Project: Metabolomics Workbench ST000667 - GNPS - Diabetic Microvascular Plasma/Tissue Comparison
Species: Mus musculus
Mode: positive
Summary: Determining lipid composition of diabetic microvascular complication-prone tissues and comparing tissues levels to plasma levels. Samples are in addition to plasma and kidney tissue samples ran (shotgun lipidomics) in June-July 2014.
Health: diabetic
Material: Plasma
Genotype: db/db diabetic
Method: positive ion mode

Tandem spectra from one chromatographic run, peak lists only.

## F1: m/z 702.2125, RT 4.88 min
702.2130 999
355.0696 675
371.1007 644
445.1183 416
429.0887 409
341.0176 269
281.0523 169
223.0626 150
667.1746 123
266.9996 108
297.0819 94
359.0306 41
685.1951 41
519.1425 39
299.0576 39
285.0102 34

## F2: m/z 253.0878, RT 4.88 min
195.0373 999
116.9685 598
59.0629 428
134.9781 57

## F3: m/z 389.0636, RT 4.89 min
195.0354 999
116.9674 295
371.0554 219
389.0667 76
134.9774 50

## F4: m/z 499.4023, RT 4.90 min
441.2943 999
59.0610 320
439.3459 166
59.0651 122
128.9549 45

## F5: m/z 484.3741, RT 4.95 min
411.2653 999
355.2028 305
231.0777 176
175.0140 148
424.2995 54
467.3836 47
467.3425 45

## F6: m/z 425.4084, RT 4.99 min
59.0624 999
425.4059 633
408.3976 44

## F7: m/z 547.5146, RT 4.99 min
547.5174 999
210.1855 520
530.4715 194
195.0354 192
227.2121 141
487.3088 115
116.9691 87
505.3223 60
487.0828 47
450.3837 46
427.0329 44
404.2384 43
512.4394 37
487.3367 36
467.4209 35
133.1011 25
529.4972 25
209.2047 23
59.0608 22

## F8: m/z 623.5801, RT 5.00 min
623.5825 999
286.2535 170
59.0621 121
547.5255 65
195.0336 57
563.2877 55
605.5621 55
210.1905 40
547.5071 39
561.2664 32
217.0221 20
371.0612 19
606.3419 16
459.4078 14

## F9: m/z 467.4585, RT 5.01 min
59.0626 999
407.3158 561
407.1008 420
195.0365 291
127.1118 235
121.1031 229
125.1346 155
305.0252 121

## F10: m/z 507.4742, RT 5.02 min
195.0354 999
489.4548 389
489.4822 130
59.0611 101
194.1310 41

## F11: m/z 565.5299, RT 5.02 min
565.5325 999
371.0497 350
195.0358 166
59.0643 161
547.5007 71
547.5323 71
329.0021 55
353.0508 38
210.1903 37
310.9987 27

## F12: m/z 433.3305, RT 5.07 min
149.0233 999
85.1024 382
71.0869 355
293.1750 199
127.1467 192
57.0722 182
195.0309 101
347.0143 98
275.1684 87
167.0387 85
238.9997 81
303.0160 68
165.0850 67
289.1731 67
239.0946 61
238.2159 61
141.1615 60
375.0117 51
307.1925 46
121.0240 43

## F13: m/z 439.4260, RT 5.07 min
439.4267 999
59.0620 927
240.1503 275
353.9438 191
239.1510 177
421.3394 156
380.9561 149
379.3051 148
165.1261 147
256.9626 122
137.1343 119
113.0942 81
85.1036 70
155.0285 63
133.0862 59
214.9524 56
177.1127 51
83.0866 46

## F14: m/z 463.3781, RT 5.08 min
463.3757 999
430.1005 515
446.1104 350
342.0218 317
446.1339 287
445.3782 262
195.0392 248
403.0695 178
342.9740 164
126.1028 139
317.0040 126
298.9326 123
444.9735 112
360.0213 101
298.9655 92
417.3554 72
380.9465 69
59.0640 68
238.9975 55
355.0744 33
296.9606 31
151.1493 22

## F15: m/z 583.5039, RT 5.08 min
195.0365 999
371.0561 819
583.5024 712
389.0645 552
425.3396 222
565.0762 138
217.0155 133
116.9661 101
566.4844 96
59.0624 93
329.0072 92
523.4072 62
566.5262 51
180.9816 43
541.3045 41

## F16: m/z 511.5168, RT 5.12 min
59.0622 999
494.4610 703
511.5232 513
476.4590 339
390.9597 161
493.4646 159
476.4322 111
509.8843 92
436.4335 85
253.1764 81
69.0801 76
217.0217 75
494.4244 68
493.5000 68
436.4055 64
475.3854 44
452.9624 43
451.2069 43
195.0448 43
418.4113 42
97.1039 40

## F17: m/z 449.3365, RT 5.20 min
59.0621 999
449.3362 526
389.2982 356
195.0363 178
374.3123 174
300.9172 156
406.9393 136
284.9890 127
116.9644 122
254.0922 108
123.1157 100
432.3801 94
173.0773 89
170.9358 88
362.8837 86
123.0789 75
431.0151 47
326.9056 41

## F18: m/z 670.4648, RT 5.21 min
653.4325 999
519.3688 721
385.3055 388
501.3489 333
670.4682 229
385.2887 210
119.0822 157
389.3860 110
239.2381 86
195.0364 78
653.4658 71
653.4805 71
517.0254 63
476.4569 61
653.4556 59
97.1042 55
376.2589 54

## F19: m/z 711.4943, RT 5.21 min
517.4700 999
711.4931 872
607.2988 106
519.4993 63
59.0618 62

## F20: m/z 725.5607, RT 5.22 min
725.5544 999
184.0726 236
531.4926 169
666.4690 87
531.4711 74
542.4860 38
663.2884 27
531.4369 24
195.0374 22
665.4619 20
184.0962 18
59.0631 12
425.0717 11
383.2528 10
59.0729 10

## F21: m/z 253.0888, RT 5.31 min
195.0360 999
116.9681 799
59.0625 389
253.0894 97
134.9788 64
88.9379 43

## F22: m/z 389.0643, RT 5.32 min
195.0355 999
116.9672 286
371.0553 194
389.0607 80
134.9773 42

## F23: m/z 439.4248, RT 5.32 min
439.4248 999
422.3697 853
59.0619 842
239.1478 513
338.9605 245
274.8864 220
272.9773 219
421.3536 204
89.0608 188
90.0646 158
209.2286 144
240.1518 51
214.9671 49
172.9398 44

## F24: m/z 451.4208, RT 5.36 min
59.0622 999
434.3359 574
433.4001 405
195.0289 271
433.4414 202
149.0183 158
390.9734 64
276.2418 54

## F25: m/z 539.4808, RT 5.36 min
59.0634 999
522.4626 469
522.4990 469
297.0881 442
109.1009 214
89.0616 193
223.0613 153

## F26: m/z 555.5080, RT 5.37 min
555.5128 999
502.4984 601
59.0638 352
355.0664 169
538.4448 138
358.0604 113
217.0154 88
115.0771 64
281.0406 50
155.0134 37
109.1002 31

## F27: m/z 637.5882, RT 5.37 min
637.5961 999
59.0642 126
489.3550 45
195.0446 43

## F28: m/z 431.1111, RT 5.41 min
237.0844 999
195.0375 489
116.9675 127
152.9880 75
134.9796 59

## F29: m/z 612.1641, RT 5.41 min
355.0703 999
612.1571 902
281.0487 794
297.0800 645
223.0651 338
207.0362 301
299.0586 170
267.0098 148
373.0778 109
371.0979 109
595.1229 106
595.1448 69
209.0151 65
595.1639 55
225.0372 51

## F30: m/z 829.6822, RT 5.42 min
184.0717 999
829.6746 865
811.6497 89
185.0775 87
770.4695 87
811.6105 62
447.3322 46

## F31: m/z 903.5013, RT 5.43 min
626.5157 999
903.5038 577
625.5202 165
886.5515 130
886.3683 70

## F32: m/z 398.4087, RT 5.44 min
59.0631 999
381.3698 259
398.4068 214
340.3582 198
363.3741 76
345.3483 69
241.2213 54
163.1502 47
340.3791 46
85.1033 41

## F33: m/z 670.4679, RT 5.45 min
653.4378 999
670.4671 386
119.0853 209
533.3803 48
519.3690 45
413.3242 43

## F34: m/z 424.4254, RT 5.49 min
59.0624 999
424.4227 536
364.2585 210
368.2390 112
239.1476 97
407.3851 72
355.2524 53

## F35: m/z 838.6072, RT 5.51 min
780.5527 999
184.0715 154
625.5197 126

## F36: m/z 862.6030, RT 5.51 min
804.5520 999
862.6054 203
184.0729 140
602.5258 45

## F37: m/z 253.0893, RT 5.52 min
195.0368 999
116.9684 762
59.0632 413
253.0893 103
134.9783 57
114.9518 40

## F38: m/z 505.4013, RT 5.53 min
505.3996 999
59.0631 655
444.9831 34

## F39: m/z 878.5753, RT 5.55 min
878.5667 999
601.5156 446
184.0724 148
861.5434 53

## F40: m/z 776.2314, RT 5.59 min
776.2306 999
355.0709 458
371.1018 440
445.1209 248
429.0873 247
741.1959 162
503.1050 161
281.0511 145
341.0187 138
223.0634 63
266.9994 56
297.0828 56
519.1413 53
299.0610 40
415.0370 36
359.0282 29
389.1130 25
285.0115 19
